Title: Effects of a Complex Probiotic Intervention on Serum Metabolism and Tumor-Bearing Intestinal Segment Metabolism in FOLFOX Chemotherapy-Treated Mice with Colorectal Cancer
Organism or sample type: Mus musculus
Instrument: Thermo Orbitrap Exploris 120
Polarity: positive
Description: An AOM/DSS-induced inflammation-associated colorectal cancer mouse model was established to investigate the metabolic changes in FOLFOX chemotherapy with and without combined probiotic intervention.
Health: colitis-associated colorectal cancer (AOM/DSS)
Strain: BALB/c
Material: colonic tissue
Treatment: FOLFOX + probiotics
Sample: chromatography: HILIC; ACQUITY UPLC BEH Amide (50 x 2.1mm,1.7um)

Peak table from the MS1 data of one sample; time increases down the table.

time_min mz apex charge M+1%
1.83 362.113 4.5e5 - -
1.83 276.198 4.1e5 - -
1.83 285.097 3.1e5 - -
1.83 113.071 3.0e5 - -
1.83 128.082 2.9e5 - -
1.84 574.385 2.5e6 1 26
1.84 592.468 2.4e6 1 38
1.84 751.462 1.4e6 1 38
1.84 875.587 1.4e6 - -
1.84 498.414 1.3e6 1 25
1.84 745.586 1.2e6 1 32
1.84 251.102 7.4e5 - -
1.84 858.525 7.1e5 - -
1.84 881.514 6.5e5 - -
1.84 315.108 5.6e5 - -
1.84 564.400 5.6e5 - -
1.84 494.383 5.6e5 - -
1.84 987.675 5.5e5 - -
1.84 274.183 5.5e5 - -
1.84 484.279 5.4e5 - -
1.84 450.298 5.0e5 - -
1.84 316.248 4.2e5 - -
1.84 92.950 3.9e5 - -
1.85 476.254 3.1e6 1 26
1.85 880.588 3.0e6 1 54
1.85 961.661 2.9e6 1 42
1.85 492.367 2.8e6 1 32
1.85 566.453 2.3e6 1 34
1.85 840.575 2.2e6 1 44
1.85 808.512 1.6e6 1 53
1.85 810.527 1.5e6 - -
1.85 834.525 1.4e6 1 58
1.85 859.531 1.1e6 1 42
1.85 850.497 8.3e5 - -
1.85 602.350 8.2e5 1 47
1.85 70.125 7.9e5 - -
1.85 175.022 7.9e5 - -
1.85 874.495 7.7e5 - -
1.85 885.547 7.3e5 - -
1.85 590.455 6.2e5 - -
1.85 90.283 5.6e5 - -
1.85 588.343 4.4e5 - -
1.85 863.562 4.3e5 - -
1.85 79.953 4.2e5 - -
1.85 220.108 2.7e5 - -
1.86 153.040 3.4e6 - -
1.86 717.554 2.9e6 1 40
1.86 436.282 1.7e6 - -
1.86 784.512 1.5e6 - -
1.86 479.088 1.3e6 - -
1.86 786.529 1.1e6 - -
1.86 424.282 1.0e6 - -
1.86 454.294 8.2e5 - -
1.86 500.275 3.8e5 - -
1.86 190.996 3.6e5 - -
1.87 353.232 3.2e6 1 21
1.87 582.424 2.8e6 1 33
1.87 852.558 2.6e6 - -
1.87 472.399 2.4e6 1 26
1.87 706.378 2.3e6 1 44
1.87 490.351 1.6e6 - -
1.87 1043.701 1.5e6 1 61
1.87 564.439 1.5e6 1 38
1.87 535.353 1.2e6 2 61
1.87 131.094 9.5e5 - -
1.87 534.353 5.8e5 - -
1.87 532.337 5.8e5 - -
1.87 393.224 5.4e5 - -
1.87 1071.731 5.4e5 - -
1.87 335.221 4.2e5 - -
1.87 80.177 3.3e5 - -
1.87 131.345 3.1e5 - -
1.87 111.091 2.8e5 - -
1.88 538.423 2.8e6 1 29
1.88 496.179 1.8e6 - -
1.88 547.159 8.7e5 - -
1.88 580.409 7.7e5 - -
1.88 410.266 5.7e5 - -
1.88 119.035 3.6e5 - -
1.88 130.590 3.5e5 - -
1.89 466.352 3.1e6 1 35
1.89 1017.686 2.1e6 1 55
1.89 314.145 1.7e6 - -
1.89 342.177 9.7e5 - -
1.90 138.043 2.1e6 - -
1.90 314.232 1.1e6 - -
1.90 536.408 1.1e6 - -
1.90 1073.331 1.1e6 1 61
1.90 1005.688 1.1e6 - -
1.90 327.141 9.8e5 - -
1.90 462.320 6.0e5 - -
1.90 302.232 3.8e5 - -
1.92 237.123 2.1e6 - -
1.92 764.421 2.0e6 1 41
1.92 1015.670 1.4e6 1 96
1.92 438.321 1.2e6 - -
1.92 507.324 1.1e6 - -
1.92 505.203 8.5e5 - -
1.92 1032.499 6.9e5 - -
1.92 381.134 5.8e5 - -
1.92 774.404 4.5e5 - -
1.92 405.145 3.9e5 - -
1.92 302.207 3.7e5 - -
1.92 802.373 3.7e5 - -
1.92 422.100 3.6e5 - -
1.93 975.639 3.2e6 1 53
1.93 554.392 2.9e6 - -
1.93 506.324 1.4e6 - -
1.93 989.653 1.4e6 - -
1.93 124.086 1.3e6 - -
1.93 496.046 1.3e6 - -
1.93 786.402 1.3e6 - -
1.93 963.638 1.2e6 - -
1.93 124.210 8.4e5 - -
1.93 650.461 7.7e5 - -
1.93 705.443 7.1e5 - -
1.93 83.379 5.6e5 - -
1.93 1018.483 5.0e5 - -
1.93 124.083 4.5e5 - -
1.93 124.337 4.0e5 - -
1.93 294.080 3.9e5 - -
1.93 806.567 3.2e5 - -
1.93 401.130 3.0e5 - -
1.93 397.183 3.0e5 - -
1.93 124.335 2.8e5 - -
1.94 504.306 2.2e6 1 21
1.94 530.358 1.6e6 - -
1.94 502.290 1.6e6 - -
1.94 430.352 1.4e6 - -
1.94 520.282 1.4e6 - -
1.94 546.330 1.3e6 - -
1.94 535.215 1.2e6 - -
1.94 961.623 1.0e6 - -
1.94 772.385 9.5e5 1 58
1.94 574.316 8.9e5 - -
1.94 563.244 8.1e5 - -
1.94 295.165 8.0e5 - -
1.94 312.216 7.9e5 - -
1.94 532.280 7.8e5 - -
1.94 492.309 7.1e5 - -
1.94 770.370 6.8e5 - -
1.94 392.185 6.8e5 - -
1.94 171.055 6.0e5 - -
1.94 788.611 4.5e5 - -
1.94 341.306 3.2e5 - -
1.95 267.134 2.6e6 - -
1.95 485.235 1.4e6 - -
1.95 332.096 1.0e6 - -
1.95 543.222 9.3e5 - -
1.95 746.374 5.9e5 - -
1.95 428.337 4.9e5 - -
1.95 808.583 3.2e5 - -
1.96 380.131 3.2e6 - -
1.96 285.082 2.4e6 1 10
1.96 120.102 2.0e6 - -
1.96 170.117 1.6e6 - -
1.96 188.128 1.5e6 - -
1.96 377.145 1.5e6 1 20
1.96 294.070 1.3e6 - -
1.96 138.054 9.9e5 - -
1.96 153.040 9.9e5 - -
1.96 141.138 9.1e5 - -
1.96 171.149 8.9e5 - -
1.96 137.040 6.9e5 - -
1.96 116.107 5.5e5 - -
1.96 313.098 4.7e5 - -
1.96 479.228 4.0e5 - -
1.96 300.217 3.7e5 - -
1.96 332.070 2.8e5 - -
1.97 476.274 2.9e6 1 26
1.97 504.342 2.8e6 1 27
1.97 336.101 2.0e6 - -
1.97 520.316 1.7e6 1 24
1.97 492.248 1.6e6 1 27
1.97 604.182 1.5e6 - -
1.97 508.412 8.9e5 - -
1.97 744.355 8.8e5 - -
1.97 490.291 8.5e5 - -
1.97 734.409 8.2e5 1 31
1.97 210.110 8.0e5 - -
1.97 436.282 5.4e5 - -
1.97 560.335 5.2e5 - -
1.97 736.424 3.6e5 - -
1.97 113.071 2.9e5 - -
1.97 357.188 2.7e5 - -
1.97 323.038 2.6e5 - -
1.98 452.277 3.0e6 1 22
1.98 310.201 1.7e6 - -
1.98 584.371 6.5e5 - -
1.98 402.205 5.6e5 - -
1.98 488.310 5.3e5 - -
1.98 124.039 4.4e5 - -
1.98 315.108 3.9e5 - -
1.98 342.238 3.3e5 - -
1.98 248.168 3.3e5 - -
1.98 315.134 2.6e5 - -
1.99 404.142 1.3e6 - -
1.99 128.143 1.2e6 - -
1.99 288.217 1.1e6 - -
1.99 402.321 1.0e6 - -
